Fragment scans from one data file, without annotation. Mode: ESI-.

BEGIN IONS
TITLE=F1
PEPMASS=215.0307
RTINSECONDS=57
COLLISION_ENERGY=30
96.8609 100
END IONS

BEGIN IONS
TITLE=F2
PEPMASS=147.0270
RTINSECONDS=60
143.0320 14
147.0271 100
END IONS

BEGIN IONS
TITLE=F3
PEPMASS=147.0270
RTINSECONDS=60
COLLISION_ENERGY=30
85.0270 64
87.0061 100
147.0268 27
END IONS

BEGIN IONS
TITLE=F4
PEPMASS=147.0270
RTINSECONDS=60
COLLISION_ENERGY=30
85.0271 60
87.0060 100
END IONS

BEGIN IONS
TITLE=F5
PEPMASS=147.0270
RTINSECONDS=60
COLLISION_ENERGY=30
85.0270 64
87.0062 100
END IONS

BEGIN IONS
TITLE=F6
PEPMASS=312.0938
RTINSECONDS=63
312.0940 100
END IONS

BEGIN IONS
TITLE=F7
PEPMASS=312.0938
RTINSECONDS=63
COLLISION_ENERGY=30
134.0443 100
END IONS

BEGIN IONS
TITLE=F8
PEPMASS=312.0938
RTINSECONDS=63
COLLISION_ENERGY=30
96.8588 48
134.0444 100
END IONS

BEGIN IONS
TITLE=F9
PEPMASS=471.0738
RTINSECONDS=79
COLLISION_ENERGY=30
72.5797 99
96.8568 100
96.8636 78
128.9565 67
END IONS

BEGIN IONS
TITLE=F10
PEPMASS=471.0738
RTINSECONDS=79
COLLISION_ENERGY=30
128.9558 100
341.1058 85
END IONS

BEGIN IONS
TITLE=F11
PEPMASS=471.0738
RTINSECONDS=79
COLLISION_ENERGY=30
128.9565 100
341.1058 75
END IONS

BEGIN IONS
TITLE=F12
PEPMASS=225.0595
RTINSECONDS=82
179.0535 100
180.0560 4
225.0595 44
END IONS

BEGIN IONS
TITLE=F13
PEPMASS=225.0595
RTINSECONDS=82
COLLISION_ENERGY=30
96.8591 100
END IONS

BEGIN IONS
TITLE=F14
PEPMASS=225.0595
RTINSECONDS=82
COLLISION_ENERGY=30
59.0118 100
71.0115 63
END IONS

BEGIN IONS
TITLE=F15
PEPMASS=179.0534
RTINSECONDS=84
179.0535 100
END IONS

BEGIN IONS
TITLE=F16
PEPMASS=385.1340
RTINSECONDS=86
385.1343 100
END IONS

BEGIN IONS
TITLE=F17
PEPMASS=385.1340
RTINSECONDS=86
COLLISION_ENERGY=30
207.0837 58
339.1277 100
END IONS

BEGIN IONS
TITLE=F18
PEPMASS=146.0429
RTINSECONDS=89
128.0322 13
131.0322 11
132.0273 20
133.0225 11
133.0285 3
135.0267 67
136.0300 3
137.0224 3
141.0175 3
143.0226 6
144.0176 3
146.0429 100
END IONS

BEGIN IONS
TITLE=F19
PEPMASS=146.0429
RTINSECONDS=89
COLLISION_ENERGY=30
102.0535 100
128.0326 51
146.0434 25
END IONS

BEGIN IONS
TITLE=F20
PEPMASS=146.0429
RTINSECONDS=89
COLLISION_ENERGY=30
102.0532 100
128.0322 43
END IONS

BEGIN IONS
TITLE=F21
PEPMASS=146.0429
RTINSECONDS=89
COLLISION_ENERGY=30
102.0534 100
103.9174 22
128.0323 44
END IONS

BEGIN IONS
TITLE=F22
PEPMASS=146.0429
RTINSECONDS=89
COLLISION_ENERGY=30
102.0532 100
128.0327 42
END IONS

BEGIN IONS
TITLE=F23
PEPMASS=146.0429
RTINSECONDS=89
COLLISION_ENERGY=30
102.0533 100
103.9173 28
END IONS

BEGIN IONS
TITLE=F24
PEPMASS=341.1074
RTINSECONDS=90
128.0322 3
131.0322 2
132.0273 4
133.0225 2
135.0267 15
145.0113 15
146.0429 22
149.0425 5
191.0537 100
192.0560 5
195.0483 6
215.0308 99
216.0345 5
217.0277 25
295.1017 8
341.1074 32
END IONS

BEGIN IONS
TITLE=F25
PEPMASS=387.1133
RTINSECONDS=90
128.0322 2
131.0322 2
132.0273 3
133.0225 2
135.0267 10
145.0113 10
146.0429 15
149.0425 3
191.0537 69
192.0560 3
195.0483 4
215.0308 68
216.0345 3
217.0277 17
295.1017 6
341.1074 22
342.1101 3
377.0842 21
378.0876 2
379.0814 6
387.1133 100
END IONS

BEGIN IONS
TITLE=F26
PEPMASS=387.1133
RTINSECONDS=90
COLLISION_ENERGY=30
89.0216 26
341.1064 100
END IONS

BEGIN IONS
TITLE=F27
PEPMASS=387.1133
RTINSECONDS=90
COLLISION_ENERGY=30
96.8597 45
341.1046 100
END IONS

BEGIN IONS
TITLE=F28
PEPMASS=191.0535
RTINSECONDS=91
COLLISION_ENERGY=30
57.0324 1
59.0119 1
71.0114 2
85.0268 16
87.0061 12
93.0318 3
96.8620 1
102.9459 8
109.0264 1
111.0058 28
111.0421 2
115.0007 2
116.9254 2
127.0368 3
129.0167 2
133.0111 5
146.8951 2
146.9357 2
148.9467 1
162.8900 3
173.0430 1
191.0534 100
END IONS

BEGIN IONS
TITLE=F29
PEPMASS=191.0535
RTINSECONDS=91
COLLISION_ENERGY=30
57.0325 1
59.0119 2
85.0268 17
87.0061 10
93.0316 3
96.8604 3
102.9458 9
111.0059 24
111.0425 2
115.0008 1
116.9255 2
127.0369 3
133.0113 3
146.8954 2
146.9359 2
148.9469 2
162.8906 2
173.0425 1
191.0534 100
END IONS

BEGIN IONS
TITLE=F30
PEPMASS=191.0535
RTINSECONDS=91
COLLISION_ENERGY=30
71.0116 2
85.0268 18
87.0059 9
87.9225 1
93.0319 3
96.8586 1
102.9460 10
109.0267 1
111.0058 21
111.0423 2
115.0009 2
116.9257 2
127.0368 3
129.0166 2
133.0111 5
146.8957 2
146.9352 3
148.9470 3
162.8912 3
171.0271 1
173.0425 2
191.0535 100
END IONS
